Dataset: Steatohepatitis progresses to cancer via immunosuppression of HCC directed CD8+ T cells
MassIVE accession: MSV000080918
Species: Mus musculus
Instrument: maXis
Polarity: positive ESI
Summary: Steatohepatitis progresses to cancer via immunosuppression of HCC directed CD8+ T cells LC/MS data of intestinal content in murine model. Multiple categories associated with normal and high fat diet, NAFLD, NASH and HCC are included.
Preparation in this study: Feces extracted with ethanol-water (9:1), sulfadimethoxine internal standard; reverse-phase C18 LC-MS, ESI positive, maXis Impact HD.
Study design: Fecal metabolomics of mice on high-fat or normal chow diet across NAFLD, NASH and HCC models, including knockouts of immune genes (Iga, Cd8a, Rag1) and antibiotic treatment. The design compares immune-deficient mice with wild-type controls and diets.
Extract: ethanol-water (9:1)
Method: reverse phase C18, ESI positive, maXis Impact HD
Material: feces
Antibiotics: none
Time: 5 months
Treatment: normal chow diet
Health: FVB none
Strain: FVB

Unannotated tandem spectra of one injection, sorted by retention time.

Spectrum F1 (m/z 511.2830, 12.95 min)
<masses>111.0984 135.1185 142.9400 175.9886 207.1770 212.9869 246.8047 337.2396 349.1977 402.8716 468.2696 509.3924 509.5848 511.2886</masses>
<heights>5 4 100 5 5 5 4 4 4 4 4 10 4 19</heights>

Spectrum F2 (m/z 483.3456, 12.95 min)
<masses>84.0438 104.9915 119.0103 186.8874 190.9057 267.1394 271.1308 347.3114 371.1904 393.4095 396.7290 463.7487 467.3468 483.3453</masses>
<heights>11 9 28 9 9 7 7 7 7 10 7 9 14 100</heights>

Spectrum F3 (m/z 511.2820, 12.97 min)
<masses>95.0849 142.9389 159.9655 160.9517 183.9608 264.2689 283.2905 324.1183 457.3299 489.8078 492.4659 495.4312 509.3883 511.2878</masses>
<heights>5 100 6 12 8 12 5 6 5 10 9 6 11 26</heights>

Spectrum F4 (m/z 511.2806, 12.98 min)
<masses>142.9394 165.0941 173.8661 230.1516 236.2365 256.1681 264.2711 292.1636 364.8495 469.3275 487.3173 492.4666 509.2236 509.4687</masses>
<heights>100 8 10 8 21 7 13 7 7 10 7 22 11 8</heights>

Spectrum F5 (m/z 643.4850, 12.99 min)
<masses>117.9598 204.1488 238.2243 254.9548 296.2634 312.2560 363.2521 364.2490 408.7447 505.0684 641.4171 641.4980 641.6205 643.4940</masses>
<heights>6 6 7 9 6 7 22 18 6 6 8 22 8 100</heights>

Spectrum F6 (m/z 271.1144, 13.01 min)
<masses>137.0486 163.0765 189.1056 269.1431 269.1698 271.1148</masses>
<heights>8 6 11 6 6 100</heights>

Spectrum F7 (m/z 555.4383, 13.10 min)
<masses>142.9394 144.9346 160.9463 266.2809 276.1389 284.3010 339.2476 511.2865 536.4999 537.5002 538.5098 540.4669 553.3041 555.4364</masses>
<heights>32 5 6 7 19 5 5 22 16 7 8 5 7 100</heights>

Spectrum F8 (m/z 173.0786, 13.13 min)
<masses>126.1024 130.0599 131.0807 173.0777</masses>
<heights>5 9 14 100</heights>

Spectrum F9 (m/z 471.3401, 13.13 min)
<masses>87.0606 104.9924 133.0238 162.9069 189.0110 205.0903 235.1613 274.8367 332.1567 337.7912 383.2856 426.3658 468.2240 471.3414</masses>
<heights>3 4 34 4 4 4 6 4 3 4 3 3 4 100</heights>

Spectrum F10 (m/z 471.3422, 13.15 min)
<masses>119.0075 133.0231 134.0233 134.0866 162.9071 169.1567 216.1348 238.1100 284.8118 309.1736 384.2939 426.1739 469.2939 471.3419</masses>
<heights>2 29 2 2 3 3 4 3 5 3 3 2 2 100</heights>

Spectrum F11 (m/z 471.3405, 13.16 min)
<masses>80.9489 104.9921 119.0078 133.0261 176.0709 188.1131 383.2818 384.2887 397.3093 423.3344 429.1725 468.5379 469.2904 471.3402</masses>
<heights>5 7 19 23 4 4 7 4 4 5 5 5 3 100</heights>

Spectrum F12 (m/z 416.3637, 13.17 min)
<masses>101.0691 138.0630 150.0689 151.0758 152.0775 164.0818 165.0798 177.0850 177.1278 191.1072 193.1264 221.0754 275.2685 416.3642</masses>
<heights>6 5 22 97 33 7 7 12 6 16 7 7 6 100</heights>

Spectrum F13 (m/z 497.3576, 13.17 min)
<masses>133.0232 162.9113 166.1375 184.8900 187.0368 190.0025 193.0429 204.1300 216.1464 274.7944 332.0844 432.3499 495.3658 497.3537</masses>
<heights>33 8 7 6 6 6 6 8 15 7 7 7 9 100</heights>

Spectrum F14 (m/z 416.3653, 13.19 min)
<masses>80.9481 121.0624 132.9908 150.0690 151.0563 151.0757 152.0827 172.0853 177.0904 179.2056 190.0845 285.2644 329.1798 416.3682</masses>
<heights>10 7 6 22 10 75 8 8 16 7 8 6 6 100</heights>

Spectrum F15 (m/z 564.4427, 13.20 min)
<masses>175.9843 202.1241 282.2795 338.1736 377.8529 439.3388 501.3132 520.3734 548.4077 549.4061 549.5514 561.4462 562.4486 564.4390</masses>
<heights>11 6 8 7 6 6 8 9 40 13 7 7 34 100</heights>

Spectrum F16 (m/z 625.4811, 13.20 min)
<masses>145.0988 195.9906 225.1124 239.1238 319.2148 344.2616 347.2635 348.2674 603.4064 609.7331 622.4612 623.4531 623.5656 625.4880</masses>
<heights>5 5 5 5 6 5 6 5 6 7 8 12 18 100</heights>

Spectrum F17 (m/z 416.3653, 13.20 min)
<masses>80.9474 133.0622 150.0659 151.0758 155.1452 160.1291 165.1609 177.0871 179.1134 191.1041 299.0790 309.1778 330.1644 416.3626</masses>
<heights>7 6 22 54 5 6 5 12 5 13 8 6 7 100</heights>

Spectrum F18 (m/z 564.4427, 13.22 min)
<masses>177.9774 188.1088 200.1109 216.1356 264.2659 520.3573 544.5043 545.5271 548.4080 549.4066 561.1295 561.5195 562.4470 564.4405</masses>
<heights>15 22 11 13 41 13 16 12 37 15 14 18 13 100</heights>

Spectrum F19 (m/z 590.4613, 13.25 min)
<masses>121.1026 188.1113 202.1228 286.1972 392.2250 428.3185 546.3908 574.4285 575.4324 587.4682 587.5112 587.5552 588.5493 590.4575</masses>
<heights>6 5 7 4 4 7 5 14 9 4 5 12 5 100</heights>

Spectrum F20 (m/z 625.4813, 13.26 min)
<masses>255.2255 317.2121 319.2279 346.2428 347.2599 388.3477 592.4902 610.4791 622.6603 622.6955 623.4566 623.5109 623.5630 625.4827</masses>
<heights>3 6 3 4 4 3 3 3 4 3 9 6 6 100</heights>

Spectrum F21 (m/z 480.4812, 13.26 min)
<masses>95.0868 218.1542 226.2587 252.2380 268.2725 280.2712 335.1582 381.2321 439.3554 462.4681 463.4719 478.3690 478.5439 480.4810</masses>
<heights>11 17 18 18 13 12 11 14 9 100 50 14 13 65</heights>

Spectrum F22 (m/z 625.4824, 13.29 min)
<masses>190.8959 301.1552 317.2061 319.2299 345.2383 347.2565 492.5518 514.6942 622.5237 623.0116 623.3832 623.4548 623.5495 625.4804</masses>
<heights>5 3 5 3 5 3 2 2 3 3 3 7 3 100</heights>

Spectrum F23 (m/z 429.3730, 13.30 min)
<masses>85.0990 90.9760 135.0787 163.1151 165.0873 191.1026 214.1155 229.1575 250.1616 354.3603 387.3769 427.2173 427.3171 429.3677</masses>
<heights>6 7 7 5 23 11 7 7 5 6 6 5 10 100</heights>

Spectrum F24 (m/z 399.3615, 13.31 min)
<masses>97.0664 109.0658 149.1385 159.1136 163.1153 163.1471 172.9947 217.1597 237.0931 241.1885 256.2316 274.2282 295.1530 399.3656</masses>
<heights>10 12 5 6 5 4 5 6 6 4 5 4 4 100</heights>

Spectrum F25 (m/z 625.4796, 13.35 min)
<masses>302.1828 317.2122 345.2381 347.2566 348.2606 401.2921 520.0341 558.4845 603.5173 622.4562 622.4957 622.6876 623.4752 625.4816</masses>
<heights>4 10 9 7 4 4 4 4 4 4 7 7 8 100</heights>

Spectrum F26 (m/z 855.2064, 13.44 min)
<masses>284.8253 300.0675 355.0700 356.0704 360.0286 371.1001 447.0974 683.4985 689.5575 841.5571 847.1202 851.6422 853.0686 855.2158</masses>
<heights>5 4 10 6 7 9 4 6 6 5 5 10 4 100</heights>

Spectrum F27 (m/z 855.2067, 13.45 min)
<masses>178.1093 285.0084 299.0660 309.1444 371.0969 372.1030 463.1384 588.2893 685.5461 767.7086 794.7299 851.7233 851.8393 855.2062</masses>
<heights>6 6 6 5 5 6 5 6 7 5 5 5 5 100</heights>

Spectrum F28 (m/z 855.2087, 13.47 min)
<masses>77.0406 192.0739 299.0612 354.2258 373.0997 430.0237 485.3593 797.6111 808.6336 851.4832 851.6577 852.5709 853.6378 855.2047</masses>
<heights>8 6 9 6 9 6 10 6 6 7 6 6 7 100</heights>

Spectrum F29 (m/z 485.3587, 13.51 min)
<masses>119.0092 133.0228 158.9603 184.0809 190.9015 226.9425 247.2646 360.7286 415.3215 418.8135 428.1061 430.3963 482.4751 485.3585</masses>
<heights>11 4 1 2 3 1 2 2 2 2 1 2 2 100</heights>

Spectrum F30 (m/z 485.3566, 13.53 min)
<masses>83.0605 119.0080 133.0214 181.1186 203.1770 352.7986 399.2452 411.3226 413.3273 426.3323 464.4546 478.9943 482.4237 485.3563</masses>
<heights>1 15 2 1 1 1 1 3 2 1 1 1 1 100</heights>

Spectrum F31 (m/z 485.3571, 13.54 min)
<masses>118.9780 119.0074 147.0642 220.1382 317.7166 321.0153 369.7947 388.7687 397.3101 411.3332 412.3228 463.0354 482.5147 485.3575</masses>
<heights>1 12 1 1 1 1 1 1 1 2 2 1 1 100</heights>

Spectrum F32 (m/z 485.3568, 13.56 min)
<masses>104.9922 119.0082 133.0269 159.1145 166.1016 173.0939 219.9831 282.0389 301.1693 349.2077 426.2412 426.3418 482.4781 485.3578</masses>
<heights>5 12 4 2 2 2 2 2 2 4 2 2 2 100</heights>

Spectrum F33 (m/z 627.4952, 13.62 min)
<masses>123.0556 158.9610 223.1544 247.8294 325.1961 345.1725 347.2560 348.2614 485.3517 522.5523 624.4268 624.5339 625.4869 627.4963</masses>
<heights>1 2 2 1 2 1 5 2 2 1 2 2 4 100</heights>

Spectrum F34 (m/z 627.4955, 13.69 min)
<masses>165.1189 216.1437 226.9540 319.2264 320.2293 347.2506 366.2044 383.9379 485.3562 624.3744 624.4154 625.4753 625.5624 627.4966</masses>
<heights>4 6 3 8 5 3 4 3 7 3 3 11 13 100</heights>

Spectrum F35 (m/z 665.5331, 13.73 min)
<masses>162.9952 246.1541 251.1926 284.8188 314.1464 320.9764 352.1844 571.5117 662.5323 663.1315 663.4445 663.4815 663.5654 665.5347</masses>
<heights>3 4 4 4 4 6 4 6 5 5 4 5 6 100</heights>

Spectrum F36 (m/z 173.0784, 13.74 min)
<masses>130.0595 132.0629 151.9368 155.0993 173.0777</masses>
<heights>15 8 6 13 100</heights>

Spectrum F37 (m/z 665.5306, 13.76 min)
<masses>242.1845 258.8901 317.8552 331.7211 426.2714 499.2993 504.7910 631.4954 646.5336 662.7723 663.4210 663.5104 663.5649 665.5345</masses>
<heights>4 5 4 5 4 4 5 5 5 5 9 5 6 100</heights>

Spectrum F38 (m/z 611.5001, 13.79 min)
<masses>263.1635 282.3193 322.1587 471.3689 511.4126 520.5757 594.3940 608.4144 608.6627 609.3525 609.4106 609.4844 609.7518 611.4993</masses>
<heights>9 7 4 5 6 6 5 13 8 13 5 11 5 100</heights>

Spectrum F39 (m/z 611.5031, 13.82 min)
<masses>82.9460 263.1647 282.3205 313.2819 362.3180 511.4170 608.4114 608.6733 609.0632 609.3331 609.4287 609.4880 609.6712 611.4998</masses>
<heights>4 8 8 3 4 5 7 13 3 5 6 20 9 100</heights>

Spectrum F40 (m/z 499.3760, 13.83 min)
<masses>118.0890 133.0240 175.0063 232.9808 237.0810 252.8832 320.8596 347.1241 374.1829 411.3280 465.5232 496.3804 497.2471 499.3760</masses>
<heights>3 24 4 3 3 4 4 3 4 8 6 4 4 100</heights>

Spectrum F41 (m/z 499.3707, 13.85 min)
<masses>117.9631 119.0168 133.0226 230.9906 266.9938 304.8255 359.2178 411.3305 427.3854 428.8049 451.7899 497.2924 497.4133 499.3759</masses>
<heights>3 3 21 2 2 3 2 2 2 2 3 5 3 100</heights>

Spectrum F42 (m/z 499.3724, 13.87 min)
<masses>106.9953 119.0069 120.0158 133.0233 135.0026 158.9687 202.8988 216.1080 226.9536 227.9606 411.3289 496.4895 497.2744 499.3747</masses>
<heights>2 5 3 24 3 2 2 3 2 3 4 3 4 100</heights>

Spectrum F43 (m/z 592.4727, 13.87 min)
<masses>142.9376 188.1093 202.1244 217.1465 513.3234 548.4161 576.3736 576.4432 577.4553 589.4885 589.5571 590.3965 590.4858 592.4750</masses>
<heights>6 6 7 5 5 4 7 39 16 5 4 5 21 100</heights>

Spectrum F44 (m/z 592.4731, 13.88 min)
<masses>174.0928 188.1080 202.1241 216.1420 280.1070 511.2958 532.4144 548.4178 576.4445 577.4449 578.4487 589.5587 590.4768 592.4746</masses>
<heights>4 6 5 4 3 5 5 4 43 24 4 6 20 100</heights>

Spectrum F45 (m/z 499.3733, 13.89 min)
<masses>119.0061 133.0055 133.0241 134.0301 158.9640 162.9026 162.9992 252.8802 351.1720 496.4200 497.2816 497.3300 497.3743 499.3772</masses>
<heights>6 4 14 4 5 4 3 5 3 3 4 4 4 100</heights>

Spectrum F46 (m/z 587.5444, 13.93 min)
<masses>133.0305 161.0851 188.1140 250.1222 264.1010 280.0937 352.8230 352.8963 380.8271 548.4282 576.4378 577.4450 585.4846 587.5477</masses>
<heights>6 7 6 5 6 5 7 7 7 10 44 6 18 100</heights>

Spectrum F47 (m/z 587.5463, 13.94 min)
<masses>80.9489 145.1006 166.9191 202.1233 219.1241 307.2537 309.0753 349.2509 401.8897 488.3188 576.4463 577.4578 585.4921 587.5387</masses>
<heights>6 5 5 8 5 7 5 5 5 6 27 7 8 100</heights>

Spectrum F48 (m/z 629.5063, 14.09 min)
<masses>226.9522 240.0475 265.0168 307.1273 329.2415 339.1739 347.2616 490.9451 560.5023 562.5154 626.4565 627.4863 627.5172 629.5143</masses>
<heights>19 7 6 8 6 8 20 9 10 15 29 14 12 100</heights>

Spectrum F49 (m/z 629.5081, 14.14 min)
<masses>90.9732 132.9652 190.0026 225.0536 226.9540 345.2395 346.2433 355.0753 447.1152 562.5187 563.5131 626.4778 627.4846 629.5120</masses>
<heights>5 5 5 5 12 7 5 6 6 11 7 12 16 100</heights>

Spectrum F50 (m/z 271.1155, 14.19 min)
<masses>134.0179 135.0018 149.0763 161.9154 173.0900 184.8850 271.1148</masses>
<heights>16 11 11 9 5 6 100</heights>

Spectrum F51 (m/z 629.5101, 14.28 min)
<masses>85.1012 101.0690 226.9617 294.9404 297.1320 347.2540 392.9460 393.0225 428.8334 469.9843 490.7792 582.2238 627.4986 629.5082</masses>
<heights>6 10 8 6 8 9 6 7 6 6 9 6 8 100</heights>

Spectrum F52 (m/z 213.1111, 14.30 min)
<masses>146.0869 147.0052 156.0966 173.0657 195.1124 213.1108</masses>
<heights>8 13 12 5 8 100</heights>

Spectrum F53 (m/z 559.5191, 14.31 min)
<masses>90.9796 139.0634 158.9553 191.0338 226.9543 326.8877 351.7741 355.0838 390.8221 418.8632 501.3204 511.4713 557.5016 559.5155</masses>
<heights>3 3 3 2 7 3 3 4 3 3 3 2 3 100</heights>

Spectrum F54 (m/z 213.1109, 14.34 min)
<masses>84.0797 87.9774 130.0847 133.0754 198.0970 202.0314 213.1141</masses>
<heights>10 10 11 11 10 7 100</heights>

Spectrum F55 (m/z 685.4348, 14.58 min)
<masses>101.0703 158.9693 226.9520 325.2156 373.2482 428.3480 472.8971 493.6590 554.3799 614.2722 682.6256 683.2952 683.4710 685.4365</masses>
<heights>5 3 6 4 4 3 4 4 4 3 3 3 4 100</heights>

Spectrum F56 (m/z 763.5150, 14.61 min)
<masses>101.0706 102.0744 102.1263 158.9654 216.9245 226.9515 227.9465 362.9233 430.9129 488.8698 693.5612 694.5562 760.7879 763.5239</masses>
<heights>100 15 5 4 6 24 3 3 4 4 5 3 3 7</heights>

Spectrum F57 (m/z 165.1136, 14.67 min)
<masses>115.9601 116.9732 119.9895 123.0882 124.0904 125.0817 125.9845 148.0837 149.0821 165.1122</masses>
<heights>11 9 11 12 24 21 8 21 7 100</heights>

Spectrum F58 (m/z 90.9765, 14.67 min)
<masses>87.5056 88.0042 88.5049 90.9762</masses>
<heights>26 100 27 23</heights>

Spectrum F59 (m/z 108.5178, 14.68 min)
<masses>74.9383 86.0266 97.0797 98.0136 102.0891 106.0154</masses>
<heights>13 24 20 100 8 19</heights>

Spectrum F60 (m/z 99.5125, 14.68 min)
<masses>74.9132 78.9977 87.0034 87.9473 88.0031 89.0035 92.9480 96.9403 97.0098 98.0009</masses>
<heights>4 11 9 2 25 8 2 2 100 2</heights>

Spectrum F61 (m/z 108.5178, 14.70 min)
<masses>77.9972 87.0013 97.0093 97.0990 97.9473 98.0129 99.9470 100.0129 105.0179 106.0132</masses>
<heights>21 29 47 5 6 100 14 13 15 15</heights>

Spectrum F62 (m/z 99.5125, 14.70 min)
<masses>79.0000 83.9957 84.9944 87.0048 87.9294 88.0047 93.0016 93.9523 96.0088 97.0097 97.0322 97.0500 97.0719 98.0077</masses>
<heights>5 3 1 9 2 39 1 2 3 100 1 2 1 12</heights>

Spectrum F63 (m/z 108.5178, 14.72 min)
<masses>86.0020 87.0041 90.9476 96.0106 97.0057 98.0149 99.9465 100.0388 105.0143 106.0013 107.0137</masses>
<heights>24 73 22 50 63 90 23 10 100 19 26</heights>

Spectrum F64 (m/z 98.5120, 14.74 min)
<masses>77.9994 78.9988 86.0061 87.0042 87.0775 88.0042 90.9481 95.0113 95.9688 96.0091 96.0368 97.0086</masses>
<heights>12 6 16 100 2 2 4 10 2 100 3 22</heights>

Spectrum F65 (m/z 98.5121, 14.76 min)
<masses>77.9986 79.0015 86.0074 87.0044 87.9992 89.0024 90.9472 95.0129 95.9565 96.0094 97.0089</masses>
<heights>9 1 7 100 2 2 4 6 1 84 9</heights>

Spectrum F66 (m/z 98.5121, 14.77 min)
<masses>77.0021 77.9987 86.0064 87.0042 88.0049 90.9467 95.0132 96.0092 97.0083</masses>
<heights>1 9 7 100 2 4 4 86 3</heights>

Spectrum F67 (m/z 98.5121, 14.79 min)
<masses>77.9991 86.0057 86.9528 87.0042 87.1022 88.0047 90.0062 90.9462 95.0117 96.0093 97.0087</masses>
<heights>9 11 1 100 2 2 1 2 4 99 3</heights>

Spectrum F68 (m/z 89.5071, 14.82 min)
<masses>77.9988 86.0064 87.0041</masses>
<heights>11 11 100</heights>

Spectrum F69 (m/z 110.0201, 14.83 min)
<masses>77.9992 86.0067 87.0042 88.0070 90.9482 95.0113 96.0095 97.0104 98.0142 99.0133 99.9492 104.0186 105.0151 108.0187</masses>
<heights>11 14 100 2 2 7 59 3 7 25 4 1 8 3</heights>

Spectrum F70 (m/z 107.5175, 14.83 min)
<masses>86.0061 87.0061 88.9510 90.9478 95.0126 99.0022</masses>
<heights>100 30 35 43 89 36</heights>

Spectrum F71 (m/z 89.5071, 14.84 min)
<masses>77.9993 86.0062 87.0042 88.0051</masses>
<heights>10 11 100 1</heights>

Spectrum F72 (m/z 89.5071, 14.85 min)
<masses>77.0008 77.9986 82.9959 86.0067 87.0042</masses>
<heights>2 6 1 9 100</heights>

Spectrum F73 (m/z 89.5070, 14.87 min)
<masses>77.9988 82.9960 86.0058 87.0043 88.0048</masses>
<heights>7 2 9 100 3</heights>

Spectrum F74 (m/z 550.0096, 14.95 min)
<masses>95.0096 115.9587 133.9695 268.9194 441.7590 452.9529 460.9886 470.9860 526.9944 527.4892 527.5309 529.0088 537.0023 538.5000</masses>
<heights>12 30 30 12 13 15 10 21 100 27 11 16 18 28</heights>

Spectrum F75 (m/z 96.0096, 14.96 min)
<masses>77.9995 85.9688 86.0093 87.0044 88.9506 90.9490 93.0189 96.0096</masses>
<heights>17 9 35 100 12 24 10 30</heights>

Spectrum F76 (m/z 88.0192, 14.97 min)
<masses>74.9404 76.9325 77.0013 77.9980 79.0000 81.9369 82.9928 85.0732 86.0066</masses>
<heights>24 20 32 100 26 34 40 25 77</heights>
